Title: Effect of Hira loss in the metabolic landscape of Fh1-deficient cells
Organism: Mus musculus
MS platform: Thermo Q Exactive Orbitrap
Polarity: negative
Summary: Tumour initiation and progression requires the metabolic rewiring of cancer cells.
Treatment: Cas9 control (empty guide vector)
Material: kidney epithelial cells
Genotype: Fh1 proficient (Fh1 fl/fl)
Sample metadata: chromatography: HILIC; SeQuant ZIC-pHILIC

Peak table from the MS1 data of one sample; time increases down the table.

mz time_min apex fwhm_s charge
303.980 7.68 3.2e5 8 -
89.970 7.68 3.2e5 8 -
250.977 7.68 2.6e5 8 -
144.970 7.68 2.6e5 6 -
301.983 7.68 2.5e5 14 -
299.986 7.68 2.1e5 5 -
354.987 7.68 1.9e5 5 -
173.082 7.68 1.7e5 34 -
187.098 7.68 1.7e5 37 -
167.046 7.68 1.7e5 22 -
305.977 7.68 1.5e5 6 -
170.046 7.68 1.4e5 13 -
356.984 7.68 1.4e5 10 -
123.949 7.68 1.3e5 8 -
74.940 7.68 1.3e5 9 -
409.987 7.68 1.1e5 6 -
125.947 7.68 1.0e5 8 -
108.920 7.68 9.5e4 5 -
130.051 7.70 9.3e5 39 1
143.048 7.70 2.6e5 23 -
144.030 7.70 2.2e5 23 -
171.026 7.70 1.3e5 10 -
211.109 7.70 1.0e5 8 -
197.093 7.72 5.4e5 23 -
115.004 7.72 4.7e5 16 -
165.009 7.72 4.7e5 15 -
218.104 7.72 3.2e5 24 -
172.062 7.72 2.6e5 37 -
164.012 7.72 2.2e5 16 -
167.006 7.72 1.6e5 17 -
153.031 7.72 1.2e5 23 -
307.167 7.72 1.1e5 14 -
216.963 7.72 1.1e5 14 -
292.073 7.72 1.0e5 6 -
182.046 7.72 1.0e5 22 -
259.131 7.72 9.2e4 9 -
166.009 7.72 9.2e4 6 -
147.068 7.72 8.7e4 8 -
168.031 7.72 8.6e4 14 -
212.094 7.72 8.4e4 20 -
142.051 7.74 1.0e6 29 -
88.004 7.74 9.8e5 23 -
92.928 7.74 9.0e5 16 -
178.051 7.74 3.2e5 24 -
98.974 7.74 2.4e5 50 -
174.077 7.74 1.1e5 10 -
190.073 7.74 1.1e5 7 -
220.083 7.74 1.0e5 8 -
210.932 7.76 1.0e6 5 -
140.036 7.76 4.9e5 27 -
206.072 7.76 3.9e5 24 -
304.016 7.76 3.1e5 6 -
288.910 7.76 2.7e5 5 -
267.035 7.76 2.3e5 7 -
279.049 7.76 2.3e5 6 -
209.934 7.76 2.3e5 6 -
137.025 7.76 2.1e5 51 -
139.985 7.76 2.0e5 5 -
243.045 7.76 1.8e5 22 -
125.036 7.76 1.7e5 9 -
330.920 7.76 1.6e5 6 -
515.105 7.76 1.5e5 5 -
239.130 7.76 1.1e5 28 -
87.009 7.78 9.3e5 43 -
111.020 7.78 6.5e5 6 -
162.041 7.78 4.2e5 6 -
475.112 7.78 3.1e5 5 -
219.035 7.78 3.0e5 22 -
306.014 7.78 3.0e5 5 -
185.082 7.78 2.7e5 87 -
290.089 7.78 2.5e5 8 -
215.010 7.78 2.3e5 50 -
99.009 7.78 1.8e5 23 -
474.115 7.78 1.5e5 7 -
168.067 7.78 1.4e5 57 -
329.153 7.78 1.3e5 10 -
260.130 7.78 1.0e5 8 -
135.895 7.80 4.6e5 6 -
247.041 7.80 3.5e5 16 -
110.025 7.80 3.1e5 60 -
457.146 7.80 2.7e5 7 -
168.837 7.80 2.2e5 22 -
154.869 7.80 2.1e5 6 -
123.020 7.80 1.9e5 15 -
155.035 7.80 1.9e5 90 -
151.040 7.80 1.7e5 89 -
137.892 7.80 1.4e5 8 -
419.178 7.80 1.3e5 9 -
561.203 7.80 1.3e5 6 -
309.100 7.80 1.2e5 20 -
138.860 7.80 1.0e5 5 -
418.186 7.80 1.0e5 8 -
362.104 7.80 9.8e4 6 -
154.037 7.82 6.7e5 21 -
164.072 7.82 5.8e5 39 -
139.052 7.82 4.3e5 51 -
170.834 7.82 3.8e5 21 -
163.062 7.82 2.8e5 41 -
116.080 7.82 2.2e5 156 -
172.830 7.82 2.1e5 21 -
132.900 7.82 2.0e5 6 -
197.808 7.82 1.7e5 6 -
355.107 7.82 1.6e5 7 -
92.786 7.82 1.5e5 10 -
86.025 7.82 1.5e5 52 -
195.811 7.82 1.5e5 5 -
173.829 7.82 1.3e5 6 -
71.014 7.82 1.2e5 5 -
151.052 7.82 1.1e5 9 -
191.057 7.82 1.1e5 8 -
93.009 7.82 1.0e5 39 -
188.072 7.82 9.7e4 13 -
295.026 7.82 9.6e4 14 -
174.829 7.82 9.5e4 19 -
253.218 7.82 8.9e4 8 -
199.805 7.82 8.5e4 6 -
169.834 7.84 1.1e6 8 -
167.837 7.84 8.5e5 8 -
171.832 7.84 6.2e5 7 -
176.844 7.84 3.6e5 38 -
178.844 7.84 2.5e5 21 -
171.103 7.84 2.3e5 48 -
180.841 7.84 2.1e5 38 -
227.202 7.84 1.6e5 59 -
112.041 7.84 1.5e5 82 -
239.031 7.84 1.4e5 5 -
155.072 7.84 1.0e5 58 -
450.119 7.84 8.6e4 6 -
392.161 7.86 3.6e5 15 1
175.073 7.86 1.5e5 15 -
321.087 7.86 1.1e5 21 -
131.091 7.86 9.4e4 53 -
324.099 7.88 4.2e5 10 -
157.087 7.88 2.1e5 165 -
102.038 7.88 9.8e4 28 -
280.998 7.88 8.4e4 13 -
260.998 7.89 7.3e5 20 1
393.082 7.89 2.4e5 9 -
203.054 7.89 2.4e5 14 -
148.044 7.89 1.9e5 26 -
317.110 7.89 1.6e5 12 -
167.054 7.89 1.2e5 13 -
181.029 7.91 4.6e5 15 -
125.900 7.91 1.8e5 12 -
144.111 7.91 1.8e5 61 -
420.189 7.91 1.3e5 14 -
399.132 7.93 3.3e5 20 1
355.173 7.93 1.7e5 12 -
205.072 7.93 1.4e5 20 -
99.056 7.93 1.3e5 49 -
398.136 7.93 1.0e5 10 -
166.061 7.93 9.7e4 27 -
87.045 7.95 1.1e6 794 -
173.093 7.95 6.7e5 14 -
244.068 7.95 4.1e5 19 -
164.039 7.95 2.7e5 13 -
243.030 7.95 1.9e5 10 -
223.029 7.95 9.5e4 45 -
351.178 7.97 4.3e5 19 -
310.115 7.97 1.3e5 20 -
335.050 7.99 2.6e5 8 -
346.118 7.99 1.9e5 12 -
209.067 7.99 1.1e5 19 -
138.020 8.01 8.8e5 280 -
78.919 8.01 2.1e5 21 -
172.143 8.01 1.8e5 58 -
196.075 8.01 1.7e5 19 -
129.092 8.03 9.4e5 43 -
161.057 8.03 2.1e5 17 -
300.131 8.03 1.2e5 16 -
235.954 8.03 9.2e4 13 -
219.187 8.03 9.2e4 6 -
80.917 8.05 2.4e5 21 -
272.063 8.05 8.9e4 13 -
125.900 8.07 2.3e5 23 -
154.948 8.07 1.1e5 16 -
254.883 8.07 8.5e4 14 -
103.999 8.09 8.5e5 73 -
172.958 8.09 6.8e5 16 -
363.024 8.09 6.0e5 41 1
377.143 8.09 2.7e5 45 -
206.047 8.09 2.0e5 29 -
224.791 8.09 1.6e5 49 -
167.054 8.09 1.2e5 31 -
250.037 8.09 9.1e4 22 -
116.929 8.11 2.4e5 59 -
194.906 8.11 2.3e5 29 -
381.204 8.11 2.0e5 67 -
362.027 8.11 1.6e5 29 -
168.059 8.11 1.0e5 46 -
441.001 8.11 9.9e4 29 -
190.016 8.11 8.8e4 35 -
343.064 8.13 1.0e5 17 -
202.073 8.15 4.0e5 13 -
71.014 8.15 3.5e5 7 -
80.917 8.17 3.2e5 7 -
222.792 8.17 2.0e5 71 -
78.919 8.19 2.8e5 8 -
166.047 8.19 9.4e4 39 -
397.116 8.22 9.2e4 12 -
